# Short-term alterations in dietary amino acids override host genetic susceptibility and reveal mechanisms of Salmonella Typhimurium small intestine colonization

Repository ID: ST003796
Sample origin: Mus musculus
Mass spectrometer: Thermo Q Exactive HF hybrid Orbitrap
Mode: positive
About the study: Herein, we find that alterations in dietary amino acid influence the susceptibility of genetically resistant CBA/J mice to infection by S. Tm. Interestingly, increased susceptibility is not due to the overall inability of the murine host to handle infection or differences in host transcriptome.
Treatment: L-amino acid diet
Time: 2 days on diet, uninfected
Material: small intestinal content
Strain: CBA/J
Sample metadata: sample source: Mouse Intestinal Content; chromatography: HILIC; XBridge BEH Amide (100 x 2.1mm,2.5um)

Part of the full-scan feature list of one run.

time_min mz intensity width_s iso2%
8.64 729.882 8.0e5 6 -
8.64 912.953 7.0e5 5 -
8.64 513.796 7.8e5 6 -
8.65 799.024 1.5e6 5 -
8.65 488.308 7.7e5 5 -
8.65 480.256 6.7e5 5 -
8.66 389.239 2.7e6 5 -
8.66 451.230 1.0e6 5 -
8.67 639.310 9.3e5 6 -
8.67 234.108 2.5e6 5 -
8.67 418.266 1.6e6 6 -
8.67 248.124 6.9e5 4 -
8.67 745.440 6.3e5 4 -
8.67 375.235 3.4e6 5 -
8.67 893.953 1.9e6 7 -
8.67 893.703 1.9e6 4 -
8.67 893.452 8.9e5 5 -
8.67 894.455 8.5e5 5 -
8.68 599.291 1.6e6 5 -
8.68 491.246 8.3e5 5 -
8.69 332.156 1.4e6 5 -
8.69 573.795 8.2e5 4 -
8.69 446.297 6.7e5 6 -
8.69 190.082 5.6e5 4 -
8.69 376.238 5.3e5 5 -
8.69 388.255 2.8e6 5 -
8.69 591.273 2.0e6 4 -
8.69 594.833 1.1e6 4 -
8.69 541.793 7.4e5 5 -
8.69 529.309 5.6e5 8 -
8.69 487.324 5.4e5 13 -
8.69 788.478 5.3e5 5 -
8.70 361.244 2.1e6 5 -
8.70 460.277 1.8e6 5 -
8.70 374.240 3.8e6 5 -
8.70 402.246 2.1e6 6 -
8.70 349.190 1.3e6 4 -
8.70 359.240 7.6e5 5 -
8.70 276.119 6.5e5 5 -
8.70 262.103 1.1e6 6 -
8.71 543.325 6.6e5 6 -
8.71 829.957 1.3e6 5 -
8.72 592.312 2.1e6 5 -
8.72 319.140 1.2e6 5 -
8.73 416.261 1.9e6 6 -
8.73 332.095 7.2e5 11 -
8.73 489.230 6.2e5 5 -
8.73 474.292 5.9e5 8 -
8.74 369.250 1.1e6 6 -
8.74 189.135 2.4e6 5 -
8.74 185.129 1.0e6 6 -
8.74 345.224 2.9e6 5 -
8.74 357.249 2.5e6 7 -
8.74 356.193 2.1e6 7 -
8.74 581.329 1.1e6 5 -
8.75 777.941 1.3e6 4 -
8.75 489.779 1.1e6 4 -
8.75 777.690 9.1e5 4 -
8.75 432.282 8.6e5 7 -
8.75 446.272 8.2e5 7 -
8.75 179.129 2.4e6 7 -
8.76 126.091 7.3e5 6 -
8.77 159.113 5.5e5 3 -
8.77 84.081 7.7e5 9 -
8.77 161.129 3.0e6 6 -
8.77 404.250 1.3e6 5 -
8.77 417.245 1.3e6 5 -
8.77 377.196 7.1e5 5 -
8.78 331.209 2.9e6 5 -
8.78 409.244 2.8e6 5 -
8.78 188.139 1.3e6 6 -
8.78 778.441 8.2e5 6 -
8.78 865.791 6.1e5 5 -
8.78 423.224 8.4e5 5 -
8.79 278.153 2.0e6 4 -
8.79 517.144 8.2e5 5 -
8.79 335.175 6.7e5 5 -
8.79 143.118 5.4e5 5 -
8.79 695.926 1.0e6 5 -
8.80 130.086 1.3e6 9 -
8.80 646.375 8.7e5 5 -
8.80 223.167 7.5e5 7 -
8.80 255.145 3.4e6 5 -
8.80 351.176 1.9e6 23 -
8.80 432.245 6.2e5 4 -
8.81 553.199 2.0e6 4 -
8.81 484.251 9.8e5 5 -
8.81 696.428 9.3e5 5 -
8.81 299.085 7.2e5 7 -
8.81 84.045 5.9e5 7 -
8.82 304.150 2.0e6 5 -
8.82 163.071 1.2e6 4 -
8.82 112.050 7.9e5 9 -
8.83 204.098 1.9e6 2 -
8.83 276.119 1.3e6 5 -
8.83 692.902 7.3e5 4 -
8.83 308.091 6.6e5 4 -
8.84 235.092 5.5e5 5 -
8.84 326.182 1.3e6 5 -
8.84 563.809 8.5e5 4 -
